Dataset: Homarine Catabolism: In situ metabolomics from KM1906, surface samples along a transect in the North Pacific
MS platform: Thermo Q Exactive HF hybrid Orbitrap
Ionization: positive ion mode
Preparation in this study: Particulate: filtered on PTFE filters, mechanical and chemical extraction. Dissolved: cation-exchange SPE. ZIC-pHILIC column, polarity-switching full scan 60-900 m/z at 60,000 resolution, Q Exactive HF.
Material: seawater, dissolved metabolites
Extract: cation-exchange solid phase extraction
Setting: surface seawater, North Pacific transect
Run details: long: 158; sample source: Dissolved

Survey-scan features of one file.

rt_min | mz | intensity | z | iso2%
17.42 | 418.895 | 1.6e4 | - | -
17.44 | 208.934 | 1.7e4 | - | -
17.47 | 186.944 | 3.2e4 | - | -
17.47 | 212.165 | 1.8e4 | - | -
17.47 | 317.942 | 1.7e4 | - | -
17.47 | 249.185 | 1.7e4 | - | -
17.49 | 142.948 | 4.2e4 | - | -
17.49 | 122.007 | 3.9e4 | - | -
17.49 | 85.051 | 2.7e4 | - | -
17.49 | 475.893 | 2.6e4 | - | -
17.49 | 97.051 | 1.6e4 | - | -
17.49 | 227.250 | 1.6e4 | - | -
17.49 | 108.045 | 1.6e4 | - | -
17.49 | 84.045 | 1.5e4 | - | -
17.49 | 227.201 | 1.4e4 | - | -
17.50 | 96.958 | 6.3e4 | - | -
17.50 | 268.893 | 2.8e4 | - | -
17.52 | 482.837 | 2.2e4 | - | -
17.52 | 404.859 | 1.9e4 | - | -
17.52 | 144.081 | 1.4e4 | - | -
17.52 | 170.118 | 1.4e4 | - | -
17.53 | 186.953 | 2.2e4 | - | -
17.53 | 479.863 | 2.0e4 | - | -
17.53 | 173.081 | 1.5e4 | - | -
17.55 | 124.041 | 2.1e4 | - | -
17.55 | 112.087 | 1.6e4 | - | -
17.56 | 356.880 | 2.1e4 | - | -
17.56 | 207.018 | 2.0e4 | - | -
17.56 | 106.972 | 1.8e4 | - | -
17.58 | 278.903 | 6.3e4 | - | -
17.58 | 422.869 | 4.9e4 | - | -
17.58 | 218.936 | 4.2e4 | - | -
17.58 | 140.959 | 3.4e4 | - | -
17.58 | 240.918 | 3.2e4 | - | -
17.58 | 300.885 | 2.6e4 | - | -
17.58 | 473.897 | 2.4e4 | - | -
17.58 | 375.938 | 2.3e4 | - | -
17.58 | 503.865 | 1.9e4 | - | -
17.58 | 354.994 | 1.6e4 | - | -
17.60 | 168.946 | 6.4e4 | - | -
17.60 | 203.956 | 5.0e4 | - | -
17.60 | 234.918 | 4.6e4 | - | -
17.60 | 164.930 | 3.0e4 | - | -
17.60 | 170.154 | 2.1e4 | - | -
17.61 | 164.921 | 2.7e4 | - | -
17.61 | 315.921 | 1.6e4 | - | -
17.61 | 277.098 | 1.5e4 | - | -
17.64 | 275.928 | 1.8e4 | - | -
17.64 | 423.869 | 1.5e4 | - | -
17.66 | 452.881 | 1.9e4 | - | -
17.66 | 243.207 | 1.5e4 | - | -
17.67 | 82.053 | 1.6e4 | - | -
17.67 | 274.910 | 1.5e4 | - | -
17.67 | 289.248 | 1.4e4 | - | -
17.71 | 320.969 | 1.4e4 | - | -
17.74 | 562.810 | 2.4e4 | - | -
17.75 | 584.791 | 3.2e4 | - | -
17.75 | 73.077 | 1.7e4 | - | -
17.75 | 165.068 | 1.6e4 | - | -
17.75 | 159.065 | 1.4e4 | - | -
17.77 | 328.834 | 6.6e4 | - | -
17.77 | 152.128 | 2.2e4 | - | -
17.77 | 480.817 | 2.0e4 | - | -
17.77 | 359.872 | 1.9e4 | - | -
17.77 | 182.027 | 1.4e4 | - | -
17.78 | 404.870 | 1.6e4 | - | -
17.80 | 101.060 | 2.0e4 | - | -
17.80 | 100.040 | 1.7e4 | - | -
17.81 | 264.893 | 4.0e4 | - | -
17.81 | 495.849 | 2.1e4 | - | -
17.81 | 286.874 | 1.9e4 | - | -
17.83 | 352.937 | 2.5e4 | - | -
17.83 | 462.147 | 2.0e4 | - | -
17.83 | 540.740 | 2.0e4 | - | -
17.83 | 125.108 | 1.7e4 | - | -
17.83 | 110.060 | 1.5e4 | - | -
17.85 | 85.077 | 4.7e4 | - | -
17.85 | 77.039 | 4.0e4 | - | -
17.85 | 788.811 | 2.7e4 | - | -
17.85 | 363.844 | 2.4e4 | - | -
17.85 | 531.885 | 1.9e4 | - | -
17.85 | 153.077 | 1.8e4 | - | -
17.85 | 603.743 | 1.7e4 | - | -
17.85 | 423.915 | 1.7e4 | - | -
17.85 | 538.846 | 1.6e4 | - | -
17.85 | 484.832 | 1.6e4 | - | -
17.85 | 127.112 | 1.4e4 | - | -
17.85 | 202.144 | 1.4e4 | - | -
17.86 | 382.889 | 5.1e4 | - | -
17.86 | 547.845 | 4.5e4 | - | -
17.86 | 592.836 | 4.1e4 | - | -
17.86 | 357.892 | 2.9e4 | - | -
17.86 | 322.826 | 2.8e4 | - | -
17.86 | 786.650 | 2.6e4 | - | -
17.86 | 490.894 | 2.3e4 | - | -
17.86 | 759.713 | 2.0e4 | - | -
17.86 | 522.817 | 1.7e4 | - | -
17.86 | 108.081 | 1.7e4 | - | -
17.86 | 557.761 | 1.7e4 | - | -
17.86 | 232.114 | 1.6e4 | - | -
